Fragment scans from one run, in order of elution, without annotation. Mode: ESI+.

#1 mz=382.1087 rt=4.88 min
[91.0930,13%]; [163.9781,31%]; [196.8470,18%]; [241.0180,100%]; [257.8411,16%]; [258.8831,12%]; [275.7750,10%]; [309.9540,39%]
[354.0150,17%]; [365.3130,10%]

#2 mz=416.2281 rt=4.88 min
[72.9130,14%]; [91.0030,20%]; [99.1110,11%]; [119.0861,25%]; [120.0110,19%]; [123.1441,40%]; [129.0480,11%]; [201.9600,33%]
[216.0850,100%]; [345.9520,35%]

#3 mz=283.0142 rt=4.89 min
[54.9250,10%]; [88.0591,34%]; [142.0880,100%]

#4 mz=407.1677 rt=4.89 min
[86.0990,39%]; [123.0451,66%]; [163.9150,100%]; [165.0120,59%]; [167.0221,54%]; [220.0270,48%]; [244.0510,40%]; [279.0930,53%]
[284.9641,83%]; [286.0310,41%]

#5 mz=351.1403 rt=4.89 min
[80.9060,6%]; [91.0290,29%]; [101.0240,33%]; [101.9841,6%]; [200.0740,11%]; [210.2540,9%]; [228.0580,100%]; [250.9991,6%]
[282.9991,10%]; [333.2260,6%]

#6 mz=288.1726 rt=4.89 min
[80.9751,35%]; [147.0480,42%]; [163.9661,51%]; [165.1250,37%]; [166.8921,31%]; [203.9960,100%]; [216.0830,37%]; [222.0500,35%]
[244.0010,38%]; [269.9170,48%]

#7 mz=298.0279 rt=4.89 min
[73.1060,15%]; [74.0300,19%]; [91.0571,15%]; [98.9990,34%]; [142.0320,16%]; [164.0741,66%]; [226.0071,21%]; [227.0070,49%]
[228.0770,100%]; [279.9460,26%]

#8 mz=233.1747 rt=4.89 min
[84.9061,31%]; [95.0041,32%]; [105.0020,28%]; [158.9000,46%]; [173.0620,30%]; [175.0350,34%]; [177.1080,29%]; [186.9930,41%]
[205.1671,100%]; [215.0401,32%]

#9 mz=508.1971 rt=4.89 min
[226.0710,63%]; [244.0350,100%]; [262.1121,11%]; [270.7081,5%]; [367.1020,19%]; [367.4290,10%]; [379.4020,7%]; [394.0970,5%]
[408.2491,8%]; [439.9601,4%]

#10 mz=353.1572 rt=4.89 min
[80.9860,77%]; [90.9200,54%]; [99.0750,100%]; [100.0450,46%]; [102.0990,46%]; [123.1490,58%]; [158.8710,39%]; [228.0830,30%]
[230.1980,77%]; [285.0410,74%]

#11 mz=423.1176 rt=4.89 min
[90.9460,9%]; [226.8240,9%]; [282.0490,16%]; [286.8921,17%]; [300.0430,100%]; [323.1260,10%]; [354.6871,14%]; [372.7561,12%]
[404.9940,9%]; [423.1120,30%]

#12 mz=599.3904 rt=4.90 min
[102.0780,34%]; [123.0820,14%]; [166.1011,14%]; [184.1550,83%]; [216.1890,65%]; [285.1251,12%]; [298.1870,100%]; [302.1400,11%]
[385.2090,27%]; [499.3960,13%]

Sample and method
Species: Homo sapiens
Acquired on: Orbitrap Eclipse
Study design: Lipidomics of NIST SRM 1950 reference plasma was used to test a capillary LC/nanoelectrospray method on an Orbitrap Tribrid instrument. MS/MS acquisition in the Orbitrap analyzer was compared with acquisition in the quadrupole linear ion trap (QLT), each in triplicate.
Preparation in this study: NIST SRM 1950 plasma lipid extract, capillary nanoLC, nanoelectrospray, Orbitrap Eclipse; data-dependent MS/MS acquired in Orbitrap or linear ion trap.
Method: MS/MS in quadrupole linear ion trap
Material: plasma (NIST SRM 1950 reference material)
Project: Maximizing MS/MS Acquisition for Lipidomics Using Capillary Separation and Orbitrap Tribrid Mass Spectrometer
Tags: lipidomics, nanoLC, tribrid instrument
